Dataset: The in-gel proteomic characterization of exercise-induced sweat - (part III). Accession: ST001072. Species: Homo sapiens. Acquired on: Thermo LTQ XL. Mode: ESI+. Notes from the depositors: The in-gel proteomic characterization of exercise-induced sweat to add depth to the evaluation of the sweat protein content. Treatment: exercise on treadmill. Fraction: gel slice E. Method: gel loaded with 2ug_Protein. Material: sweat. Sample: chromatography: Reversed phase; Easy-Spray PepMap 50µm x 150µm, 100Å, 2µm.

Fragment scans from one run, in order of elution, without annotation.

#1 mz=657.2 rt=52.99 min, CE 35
mass       Int.
366.1      100
204.0      31
274.1      13
292.1      10
638.5      10
639.3      6
520.7      5
597.1      4
542.5      4
521.4      3

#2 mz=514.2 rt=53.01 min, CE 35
mass       Int.
328.2      100
329.2      25
344.3      6
342.2      3
495.4      3
496.1      2

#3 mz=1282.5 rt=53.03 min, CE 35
mass       Int.
1256.8     100
1255.6     72
1218.1     51
901.5      45
1210.3     38
1261.3     35
1234.0     31
1224.2     30
1264.4     28
1156.6     27

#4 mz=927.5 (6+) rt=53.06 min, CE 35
mass       Int.
903.8      100
973.5      72
758.6      60
1157.8     54
957.6      50
908.6      45
907.2      43
968.3      43
952.4      39
1033.7     39

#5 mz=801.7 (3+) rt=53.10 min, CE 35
mass       Int.
1115.3     100
968.0      22
1041.8     21
469.3      18
724.1      17
903.9      14
968.6      12
939.6      12
597.3      12
547.8      9

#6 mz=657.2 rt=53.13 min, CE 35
mass       Int.
366.0      100
204.1      35
274.1      16
292.1      10
639.1      9
638.5      6
597.9      5
543.1      5
521.2      5
563.1      4

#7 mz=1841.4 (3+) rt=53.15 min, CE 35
mass       Int.
1647.5     100
1744.6     26
1598.5     11
1760.7     6
1599.1     6
1744.0     6
1695.8     5
1593.6     5
1649.9     5
1525.8     3

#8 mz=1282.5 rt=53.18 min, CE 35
mass       Int.
1122.9     100
1193.9     98
1058.3     97
1204.5     71
1247.2     65
1234.1     60
1243.6     60
1237.8     55
1249.3     50
1197.2     34

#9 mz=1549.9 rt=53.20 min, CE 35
mass       Int.
1525.2     100
1400.9     70
515.4      54
1526.5     50
1199.2     50
1404.0     47
1476.9     46
1428.4     40
1378.4     39
1530.1     36

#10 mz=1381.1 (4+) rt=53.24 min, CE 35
mass       Int.
1622.4     100
1525.5     46
1744.5     25
1573.9     23
1476.8     16
710.4      15
1174.0     14
1125.5     13
1568.4     12
1526.4     11

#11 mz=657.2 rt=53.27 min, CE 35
mass       Int.
366.1      100
204.0      39
274.1      17
292.0      14
638.5      9
639.4      9
636.9      7
521.2      6
543.3      5
542.4      5

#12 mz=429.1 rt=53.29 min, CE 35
mass       Int.
341.0      100
411.1      8
358.3      7
358.9      5
410.3      5
319.0      5
335.1      4

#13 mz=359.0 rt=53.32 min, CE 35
mass       Int.
341.0      100
270.1      21
340.4      21
269.0      17
327.0      11
271.0      8
322.9      7
315.3      7
313.0      6
331.2      6

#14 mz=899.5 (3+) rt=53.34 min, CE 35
mass       Int.
1114.6     100
469.3      94
1115.4     74
1058.8     67
1039.4     66
1058.0     59
829.8      52
887.2      49
1188.1     49
930.6      45

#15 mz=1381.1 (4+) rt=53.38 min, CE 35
mass       Int.
1622.6     100
710.5      49
1525.6     41
1363.7     40
1362.8     31
1568.6     30
1364.8     27
1307.9     27
1573.5     24
1471.5     21

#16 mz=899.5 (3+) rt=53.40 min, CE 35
mass       Int.
1114.7     100
469.4      72
1261.9     47
1188.2     41
930.6      40
887.1      39
829.4      37
1058.0     37
582.4      33
1039.7     30

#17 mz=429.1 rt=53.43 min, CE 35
mass       Int.
341.0      100
411.2      9
358.7      7
318.8      4
410.2      4
358.0      3
335.2      2
370.0      2

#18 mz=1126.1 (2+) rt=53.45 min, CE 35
mass       Int.
1656.9     100
1228.7     61
1743.8     46
1658.0     39
799.5      37
1019.5     34
569.2      28
870.6      27
1566.3     25
1452.7     23

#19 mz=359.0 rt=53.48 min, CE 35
mass       Int.
341.0      100
270.0      16
269.0      12
271.0      10
268.0      9
342.2      7
327.0      6
331.1      4
339.0      4
317.3      3

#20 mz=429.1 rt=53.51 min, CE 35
mass       Int.
341.1      100
411.1      9
358.8      9
319.0      4
357.8      3
410.3      3
393.2      3
370.0      2
335.1      2

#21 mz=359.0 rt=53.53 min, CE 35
mass       Int.
341.0      100
270.1      17
269.2      16
327.0      11
271.0      7
265.0      6
315.1      4
339.0      4
268.1      4
358.8      3

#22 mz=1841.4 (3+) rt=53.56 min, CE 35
mass       Int.
1647.0     100
1598.8     22
1774.2     17
1647.6     14
1615.8     12
1721.0     6
785.5      5
1569.2     4
1723.8     4

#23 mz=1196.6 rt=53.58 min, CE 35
mass       Int.
710.6      100
1178.8     59
1179.8     58
1178.1     17
1163.4     16
1161.5     16
693.3      14
1166.8     13
1160.7     12
1131.6     10

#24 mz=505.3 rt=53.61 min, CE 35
mass       Int.
487.2      100
281.1      70
283.2      63
485.2      40
390.8      34
486.6      29
464.0      28
416.7      25
446.0      24
447.3      23

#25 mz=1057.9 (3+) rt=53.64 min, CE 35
mass       Int.
1513.3     100
1472.7     52
1299.4     49
1473.4     49
1176.6     28
1325.6     28
1335.1     27
1391.8     25
1514.1     24
1040.6     22

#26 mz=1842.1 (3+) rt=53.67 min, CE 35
mass       Int.
1647.1     100
1744.7     20
1606.9     16
1210.2     15
1777.6     15
728.3      6
1599.9     6
580.3      4
1742.5     3

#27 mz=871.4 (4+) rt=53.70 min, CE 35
mass       Int.
1198.2     100
1087.6     93
799.1      78
544.4      75
1199.0     58
1148.7     57
853.2      52
971.7      35
806.8      25
1055.6     24

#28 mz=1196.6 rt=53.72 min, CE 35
mass       Int.
710.4      100
1178.6     36
1179.7     27
1139.0     10
922.6      6
597.1      5
676.4      5
469.0      5
720.8      5
825.5      5

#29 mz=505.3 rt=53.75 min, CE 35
mass       Int.
487.2      100
283.1      79
281.2      42
282.2      31
447.0      26
417.2      24
411.3      23
468.9      19
391.1      19
446.1      16

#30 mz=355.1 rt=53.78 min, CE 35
mass       Int.
267.0      100
284.9      15
336.9      7
339.2      5
